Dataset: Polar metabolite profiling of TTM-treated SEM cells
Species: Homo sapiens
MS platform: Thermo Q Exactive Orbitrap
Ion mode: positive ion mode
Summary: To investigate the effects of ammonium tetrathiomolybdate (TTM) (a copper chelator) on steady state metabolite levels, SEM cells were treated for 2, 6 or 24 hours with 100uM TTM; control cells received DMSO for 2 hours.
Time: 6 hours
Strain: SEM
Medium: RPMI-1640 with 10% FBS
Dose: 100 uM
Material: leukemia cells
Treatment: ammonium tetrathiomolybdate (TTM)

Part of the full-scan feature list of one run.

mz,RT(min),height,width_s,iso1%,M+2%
314.054,8.08,2.6e6,13,-,-
286.093,8.08,2.5e6,23,16,-
104.071,8.08,2.5e6,26,-,-
346.114,8.08,2.4e6,25,15,-
174.077,8.08,2.2e6,21,-,-
278.088,8.08,2.2e6,53,-,-
186.040,8.08,2.0e6,25,-,-
248.077,8.08,2.0e6,18,-,-
199.072,8.08,2.0e6,22,12,-
236.077,8.08,1.9e6,21,-,-
273.109,8.08,1.9e6,24,-,-
291.119,8.08,1.7e6,23,-,-
271.093,8.08,1.5e6,20,-,-
373.125,8.08,1.4e6,23,-,-
258.098,8.08,1.4e6,37,-,-
306.119,8.08,1.3e6,41,-,-
213.099,8.08,1.3e6,134,-,-
332.065,8.08,1.2e6,15,-,-
308.098,8.08,1.0e6,25,-,-
362.109,8.08,1.0e6,25,-,-
303.119,8.08,1.0e6,24,-,-
328.105,8.08,9.8e5,21,-,-
392.120,8.10,9.0e6,24,-,-
214.072,8.10,5.2e6,30,-,-
232.082,8.10,3.4e6,33,12,-
272.077,8.10,2.6e6,46,-,-
172.061,8.10,2.1e6,36,-,-
130.050,8.10,1.9e6,30,-,-
334.114,8.10,1.4e6,40,-,-
280.103,8.10,1.3e6,60,-,-
235.093,8.10,1.3e6,20,-,-
217.082,8.12,1.5e7,16,8,-
208.082,8.12,1.4e7,31,-,-
320.098,8.14,1.0e7,15,13,-
143.046,8.14,2.2e6,14,-,-
297.098,8.14,1.1e6,21,-,-
84.045,8.14,1.0e6,22,-,-
156.030,8.18,5.0e6,23,8,-
393.123,8.18,1.6e6,24,-,-
322.114,8.18,1.6e6,70,-,-
190.072,8.20,1.1e7,30,9,-
303.050,8.20,2.1e6,22,-,-
191.067,8.22,3.2e6,21,-,-
666.134,8.22,1.1e6,15,27,-
257.077,8.24,1.1e6,24,-,-
216.087,8.26,2.1e6,28,-,-
257.114,8.26,1.4e6,15,13,-
306.015,8.26,1.0e6,23,-,-
223.093,8.28,2.5e6,15,-,-
304.103,8.28,1.9e6,48,-,-
257.066,8.28,1.6e6,16,-,-
302.088,8.28,1.3e6,31,-,-
212.056,8.29,6.8e6,13,10,-
276.108,8.29,1.8e6,29,15,-
206.103,8.29,1.8e6,16,-,-
264.108,8.31,3.5e6,41,-,-
252.145,8.31,2.7e6,13,26,12
713.069,8.31,2.6e6,7,-,-
711.072,8.31,2.1e6,9,-,-
715.066,8.31,1.9e6,8,-,-
338.051,8.31,1.3e6,8,-,-
717.063,8.31,1.2e6,7,-,-
340.048,8.31,1.2e6,7,-,-
709.075,8.31,1.1e6,7,-,-
192.087,8.33,3.2e6,26,7,-
274.093,8.33,2.0e6,36,14,-
294.119,8.33,1.6e6,38,-,-
259.093,8.33,1.1e6,33,-,-
230.067,8.33,1.0e6,31,-,-
209.085,8.33,1.0e6,29,-,-
219.098,8.35,5.5e7,14,9,1
238.093,8.35,1.2e7,18,10,2
220.082,8.35,5.3e6,44,10,-
183.077,8.35,1.3e6,15,-,-
256.082,8.37,3.0e6,16,-,-
266.088,8.51,1.5e6,36,12,-
314.054,8.51,1.3e6,6,-,-
332.065,8.51,1.1e6,5,-,-
310.114,8.52,1.0e6,54,-,-
233.077,8.58,5.8e6,16,7,-
125.076,8.58,3.6e6,15,-,-
74.060,8.58,1.0e6,15,-,-
74.097,8.60,4.9e6,108,-,-
215.067,8.60,1.4e6,18,-,-
258.111,8.66,2.7e8,14,9,1
132.066,8.66,9.6e7,14,6,1
441.164,8.66,1.9e7,16,21,-
390.061,8.66,4.0e6,21,20,5
114.055,8.66,2.5e6,14,-,-
200.056,8.66,1.7e6,16,-,-
132.077,8.68,2.4e7,13,4,1
86.060,8.68,4.4e6,14,5,-
104.107,8.68,2.5e6,14,-,-
358.116,8.68,1.8e6,11,-,-
184.074,8.68,1.6e6,14,-,-
277.103,8.70,1.7e6,18,11,-
222.098,8.72,9.7e6,17,10,-
242.066,8.72,1.2e6,69,-,-
363.071,8.72,1.1e6,13,-,-
90.055,8.75,7.1e6,13,3,-
